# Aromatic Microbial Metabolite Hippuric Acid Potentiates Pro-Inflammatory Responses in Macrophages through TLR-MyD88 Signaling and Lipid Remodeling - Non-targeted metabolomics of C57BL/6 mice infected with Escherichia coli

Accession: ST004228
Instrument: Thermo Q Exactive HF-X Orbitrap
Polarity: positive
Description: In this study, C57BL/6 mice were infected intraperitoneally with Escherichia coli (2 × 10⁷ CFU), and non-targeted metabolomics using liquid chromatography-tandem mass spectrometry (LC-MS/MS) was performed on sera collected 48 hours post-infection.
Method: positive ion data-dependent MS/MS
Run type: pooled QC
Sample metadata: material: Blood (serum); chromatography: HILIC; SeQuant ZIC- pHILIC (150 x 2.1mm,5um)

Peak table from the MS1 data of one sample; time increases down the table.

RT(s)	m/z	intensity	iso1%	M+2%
99	350.218	3.8e5	-	-
99	192.115	1.1e6	-	-
99	265.197	1.1e6	-	-
99	137.096	9.7e5	-	-
99	149.060	7.6e5	-	-
99	244.187	7.6e5	-	-
99	361.274	7.1e5	-	-
99	155.071	3.9e5	-	-
99	734.571	3.7e5	-	-
99	211.097	3.6e5	-	-
99	378.249	3.1e5	-	-
100	278.186	5.0e6	-	-
100	346.223	1.8e6	17	-
100	188.165	1.3e6	-	-
100	260.186	1.2e6	-	-
100	306.192	1.0e6	-	-
100	228.196	9.6e5	-	-
100	153.091	9.5e5	-	-
100	290.197	8.9e5	-	-
100	343.173	8.6e5	-	-
100	113.060	8.1e5	-	-
100	334.223	7.8e5	-	-
100	139.076	7.5e5	-	-
100	151.112	7.4e5	-	-
100	139.112	7.2e5	-	-
100	364.234	6.5e5	-	-
100	246.171	6.3e5	-	-
100	318.228	5.6e5	-	-
100	111.044	5.5e5	-	-
100	486.363	5.4e5	-	-
100	267.160	5.1e5	-	-
100	271.178	4.5e5	-	-
100	202.181	4.2e5	-	-
100	568.363	3.7e5	-	-
100	152.100	3.3e5	-	-
100	165.128	3.3e5	-	-
100	218.111	3.2e5	-	-
100	332.244	3.0e5	-	-
101	97.065	2.2e6	-	-
101	298.115	1.9e6	-	-
101	374.364	1.3e6	31	-
101	352.234	9.1e5	-	-
101	155.107	9.0e5	-	-
101	360.239	8.9e5	-	-
101	232.155	6.4e5	-	-
101	603.294	6.1e5	-	-
101	165.091	5.5e5	-	-
101	184.061	5.3e5	-	-
101	215.128	5.1e5	-	-
101	362.218	4.9e5	-	-
101	332.207	4.7e5	-	-
101	177.128	4.5e5	-	-
101	194.113	4.3e5	-	-
101	209.154	4.2e5	-	-
102	169.086	1.4e6	-	-
102	268.191	1.3e6	-	-
102	362.760	1.1e6	43	-
102	197.118	8.4e5	-	-
102	337.274	7.5e5	-	-
102	227.128	7.0e5	-	-
102	209.118	6.2e5	-	-
102	318.192	5.9e5	-	-
102	223.133	4.3e5	-	-
102	197.154	3.7e5	-	-
103	703.576	2.7e6	50	-
103	485.359	1.9e6	-	-
103	141.091	9.6e5	-	-
103	169.123	8.3e5	-	-
103	262.165	8.0e5	-	-
103	59.049	6.9e5	-	-
103	125.000	5.2e5	-	-
103	304.212	5.2e5	-	-
103	274.165	4.8e5	-	-
103	399.177	4.8e5	-	-
103	336.239	4.6e5	-	-
103	251.201	3.6e5	-	-
104	358.368	7.7e6	23	-
104	55.148	6.4e6	-	-
104	480.279	6.2e6	33	-
104	701.560	1.1e6	-	-
104	294.192	1.0e6	-	-
104	101.060	9.5e5	-	-
104	590.383	7.4e5	-	-
104	171.102	6.7e5	-	-
104	229.144	4.4e5	-	-
104	131.071	3.9e5	-	-
105	73.065	3.2e6	-	-
105	498.289	2.9e6	-	-
105	58.038	2.9e6	-	-
105	115.076	1.5e6	-	-
105	111.081	1.2e6	-	-
105	410.327	5.6e5	-	-
105	292.176	5.5e5	-	-
105	539.391	5.1e5	-	-
105	188.129	5.0e5	-	-
105	157.086	4.3e5	-	-
105	320.207	4.3e5	-	-
105	572.372	4.2e5	-	-
105	217.108	3.2e6	-	-
105	166.144	2.5e6	-	-
105	516.300	2.1e6	29	-
105	104.107	1.9e6	-	-
105	357.279	8.7e5	-	-
105	520.242	5.6e5	-	-
105	278.160	5.2e5	-	-
105	504.310	4.8e5	-	-
105	251.128	4.4e5	-	-
105	194.176	3.9e5	-	-
105	248.150	3.0e5	-	-
106	149.118	5.6e6	-	-
106	426.358	5.4e6	27	-
106	550.388	2.5e6	34	-
106	480.309	2.1e6	-	-
106	183.102	1.1e6	-	-
106	122.097	8.0e5	-	-
106	142.083	8.0e5	-	-
106	448.343	7.0e5	-	-
106	292.212	6.2e5	-	-
106	552.403	6.0e5	-	-
106	702.564	5.6e5	-	-
106	336.202	4.6e5	-	-
106	390.249	4.6e5	-	-
106	180.102	3.8e5	-	-
107	547.360	7.5e6	-	-
107	533.327	7.2e6	37	-
107	58.263	5.0e6	-	-
107	462.268	4.1e6	30	-
107	131.091	2.4e6	-	-
107	63.148	2.3e6	-	-
107	424.343	2.2e6	37	-
107	527.381	1.8e6	-	-
107	58.374	1.8e6	-	-
107	278.688	1.8e6	-	-
107	524.390	1.6e6	-	-
107	520.371	1.3e6	-	-
107	555.365	1.2e6	35	-
107	524.402	8.8e5	-	-
107	131.107	7.5e5	-	-
107	499.293	7.1e5	-	-
107	142.085	7.1e5	-	-
107	63.259	7.0e5	-	-
107	290.160	4.9e5	-	-
107	276.181	4.8e5	-	-
107	524.468	4.3e5	-	-
107	590.323	4.3e5	-	-
107	142.335	3.6e5	-	-
108	478.294	6.9e6	27	-
108	63.148	1.9e6	-	-
108	524.348	1.6e6	-	-
108	347.222	1.2e6	-	-
108	156.112	1.1e6	-	-
108	566.324	8.9e5	-	-
108	204.124	5.4e5	-	-
108	424.306	4.3e5	-	-
108	142.336	3.3e5	-	-
108	57.815	7.6e6	-	-
108	538.388	1.5e6	-	-
108	536.372	9.9e5	-	-
108	522.375	8.9e5	-	-
108	117.091	7.3e5	-	-
108	130.840	4.2e5	-	-
109	58.262	6.6e6	-	-
109	58.263	6.5e6	-	-
109	400.343	5.6e6	25	-
109	548.373	3.1e6	40	-
109	60.481	2.7e6	-	-
109	570.357	2.5e6	42	-
109	131.093	2.1e6	-	-
109	130.587	1.6e6	-	-
109	58.374	1.5e6	-	-
109	548.362	1.2e6	-	-
109	58.150	1.0e6	-	-
109	428.374	8.6e5	-	-
109	125.000	8.4e5	-	-
109	520.436	8.0e5	-	-
109	131.342	7.7e5	-	-
109	496.298	6.6e5	-	-
109	60.593	6.4e5	-	-
109	131.344	6.1e5	-	-
109	86.097	5.9e5	-	-
109	216.124	5.7e5	-	-
109	388.255	5.3e5	-	-
109	535.333	4.0e5	-	-
109	520.273	3.7e5	-	-
109	85.065	3.7e5	-	-
110	570.346	5.2e6	16	-
110	58.039	4.0e6	-	-
110	58.039	3.4e6	-	-
110	60.482	2.2e6	-	-
110	508.377	2.1e6	-	-
110	502.329	1.5e6	-	-
110	98.984	1.4e6	-	-
110	130.589	1.3e6	-	-
110	496.306	1.2e6	-	-
110	175.153	1.1e6	-	-
110	500.278	9.9e5	-	-
110	136.083	8.9e5	-	-
110	127.076	5.6e5	-	-
110	150.121	5.5e5	-	-
110	60.593	5.3e5	-	-
